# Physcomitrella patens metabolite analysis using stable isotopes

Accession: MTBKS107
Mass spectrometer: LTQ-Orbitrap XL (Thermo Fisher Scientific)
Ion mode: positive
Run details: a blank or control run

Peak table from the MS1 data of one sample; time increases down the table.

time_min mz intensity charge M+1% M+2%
28.96 376.197 5.6e3 - - -
28.96 468.280 4.8e3 - - -
28.96 494.332 3.7e3 - - -
28.96 396.223 3.2e3 - - -
29.01 294.243 1.3e4 - - -
29.01 219.174 9.9e3 - - -
29.05 566.354 3.7e3 - - -
29.09 440.285 6.1e3 - - -
29.09 464.249 4.9e3 - - -
29.09 580.333 3.6e3 - - -
29.09 564.302 3.3e3 - - -
29.13 372.202 4.0e3 - - -
29.13 389.273 3.8e3 - - -
29.13 373.278 3.8e3 - - -
29.13 320.170 3.7e3 - - -
29.13 223.060 3.7e3 - - -
29.18 484.312 5.6e3 - - -
29.18 310.016 4.4e3 - - -
29.18 432.223 4.3e3 - - -
29.18 451.273 3.4e3 - - -
29.18 576.375 3.1e3 - - -
29.22 319.231 1.3e4 - - -
29.22 324.238 1.0e4 - - -
29.22 295.267 6.0e3 - - -
29.22 606.348 3.8e3 - - -
29.22 130.008 3.6e3 - - -
29.22 154.967 3.2e3 - - -
29.26 408.296 5.8e3 - - -
29.26 452.249 5.6e3 - - -
29.26 295.194 3.9e3 - - -
29.26 388.197 3.6e3 - - -
29.26 450.233 3.4e3 - - -
29.30 275.233 1.2e4 - - -
29.30 424.291 6.6e3 - - -
29.30 349.241 6.5e3 - - -
29.30 346.186 6.2e3 - - -
29.30 176.013 5.7e3 - - -
29.30 172.977 4.8e3 - - -
29.30 520.276 4.0e3 - - -
29.30 287.149 4.0e3 - - -
29.30 406.207 3.7e3 - - -
29.30 506.260 3.7e3 - - -
29.30 592.333 3.6e3 - - -
29.30 302.160 3.4e3 - - -
29.35 179.107 3.4e3 - - -
29.35 259.154 3.0e3 - - -
29.35 396.259 2.9e3 - - -
29.39 276.217 7.3e3 - - -
29.39 312.013 4.0e3 - - -
29.39 286.165 3.9e3 - - -
29.39 564.374 3.7e3 - - -
29.39 379.252 3.5e3 - - -
29.39 227.164 3.1e3 - - -
29.43 330.191 1.3e4 - - -
29.43 416.228 7.1e3 - - -
29.43 198.375 6.4e3 - - -
29.43 110.522 4.6e3 - - -
29.43 226.060 3.9e3 - - -
29.43 341.196 3.7e3 - - -
29.43 328.248 3.2e3 - - -
29.43 358.186 2.9e3 - - -
29.43 582.348 2.9e3 - - -
29.43 624.359 2.9e3 - - -
29.47 222.149 5.3e3 - - -
29.47 437.258 4.0e3 - - -
29.47 175.090 3.7e3 - - -
29.47 447.278 3.4e3 - - -
29.47 462.233 3.3e3 - - -
29.52 412.327 1.1e4 - - -
29.52 434.239 9.5e3 - - -
29.52 183.988 4.1e3 - - -
29.52 377.273 3.0e3 - - -
29.56 367.270 5.2e3 - - -
29.56 348.274 5.1e3 - - -
29.56 200.184 4.0e3 - - -
29.56 184.933 3.9e3 - - -
29.56 181.988 3.2e3 - - -
29.56 468.317 3.1e3 - - -
29.56 520.276 3.1e3 - - -
29.60 349.205 4.2e3 - - -
29.60 332.170 3.0e3 - - -
29.60 371.101 2.9e3 - - -
29.64 384.296 9.0e3 - - -
29.64 435.278 5.1e3 - - -
29.64 190.071 5.0e3 - - -
29.64 159.969 4.6e3 - - -
29.64 180.159 3.7e3 - - -
29.64 188.639 3.6e3 - - -
29.64 188.623 3.6e3 - - -
29.64 195.123 3.5e3 - - -
29.64 225.066 3.3e3 - - -
29.64 311.222 3.2e3 - - -
29.64 113.060 3.0e3 - - -
29.64 188.644 3.0e3 - - -
29.68 129.127 1.0e4 - - -
29.68 111.117 8.5e3 - - -
29.68 554.317 4.2e3 - - -
29.68 164.136 3.8e3 - - -
29.68 496.275 3.7e3 - - -
29.68 204.027 3.6e3 - - -
29.68 188.638 3.4e3 - - -
29.68 188.628 3.4e3 - - -
29.68 128.107 3.3e3 - - -
29.68 188.641 3.1e3 - - -
29.68 114.091 3.0e3 - - -
29.68 188.611 2.9e3 - - -
29.68 188.638 2.8e3 - - -
29.72 452.286 6.8e3 - - -
29.72 364.269 6.1e3 - - -
29.72 232.170 4.1e3 - - -
29.81 154.967 3.3e3 - - -
29.81 504.353 3.2e3 - - -
29.85 498.291 4.7e3 - - -
29.85 384.238 3.4e3 - - -
29.85 461.294 2.9e3 - - -
29.89 327.180 3.2e3 - - -
29.89 403.252 3.1e3 - - -
29.94 284.207 3.3e3 - - -
29.98 149.023 3.4e3 - - -
29.98 468.317 3.1e3 - - -
30.02 362.254 1.3e4 - - -
30.02 496.312 8.3e3 - - -
30.02 420.296 7.3e3 - - -
30.02 508.275 4.7e3 - - -
30.02 554.353 3.9e3 - - -
30.02 564.302 3.7e3 - - -
30.02 610.380 3.6e3 - - -
30.02 317.215 3.2e3 - - -
30.02 396.223 3.1e3 - - -
30.02 377.273 3.1e3 - - -
30.02 197.154 3.0e3 - - -
30.02 299.149 2.9e3 - - -
30.06 223.059 4.7e3 - - -
30.06 356.280 4.2e3 - - -
30.06 369.209 3.8e3 - - -
30.06 272.222 3.1e3 - - -
30.06 144.982 2.9e3 - - -
30.11 190.979 4.0e3 - - -
30.11 179.064 3.6e3 - - -
30.11 400.270 3.6e3 - - -
30.11 495.299 3.5e3 - - -
30.11 269.211 3.4e3 - - -
30.11 354.285 3.2e3 - - -
30.15 349.205 4.1e3 - - -
30.19 216.196 1.4e4 - - -
30.19 360.202 1.2e4 1 21 -
30.19 316.176 7.7e3 - - -
30.19 223.068 7.1e3 - - -
30.19 198.375 6.0e3 - - -
30.19 396.259 3.4e3 - - -
30.19 286.238 3.3e3 - - -
30.19 303.200 3.2e3 - - -
30.19 216.207 3.2e3 - - -
30.23 255.123 4.7e3 - - -
30.23 357.191 3.7e3 - - -
30.23 187.097 3.1e3 - - -
30.23 461.294 2.9e3 - - -
30.32 310.222 4.7e3 - - -
30.36 293.196 7.9e3 - - -
30.36 307.194 3.4e3 - - -
30.36 582.348 3.2e3 - - -
30.45 521.315 3.1e3 - - -
30.45 433.263 2.9e3 - - -
30.49 151.096 3.1e3 - - -
30.49 322.186 2.9e3 - - -
30.53 172.977 6.8e3 - - -
30.53 578.317 5.2e3 - - -
30.53 354.932 4.3e3 - - -
30.53 552.302 3.8e3 - - -
30.57 241.074 8.7e3 - - -
30.57 171.034 5.3e3 - - -
30.57 198.376 5.1e3 - - -
30.57 419.247 3.9e3 - - -
30.57 376.039 3.4e3 - - -
30.57 327.217 3.4e3 - - -
30.57 491.304 3.0e3 - - -
30.62 373.278 3.4e3 - - -
30.62 153.127 3.3e3 - - -
30.62 437.258 3.2e3 - - -
30.62 217.162 3.2e3 - - -
30.62 530.296 3.1e3 - - -
30.66 284.186 9.4e3 - - -
30.66 297.170 3.5e3 - - -
30.74 223.059 5.6e3 - - -
30.74 512.307 4.9e3 - - -
30.74 130.008 4.9e3 - - -
30.74 299.149 3.5e3 - - -
30.79 225.112 3.2e3 - - -
30.79 225.066 2.9e3 - - -
30.83 336.202 9.6e3 - - -
30.87 357.191 3.5e3 - - -
30.87 384.238 3.2e3 - - -
30.87 546.291 3.0e3 - - -
30.91 331.231 3.4e3 - - -
30.91 574.359 2.9e3 - - -
31.00 199.133 4.4e3 - - -
31.00 300.253 3.0e3 - - -
31.04 420.223 5.8e3 - - -
31.04 507.336 3.8e3 - - -
31.04 329.196 3.8e3 - - -
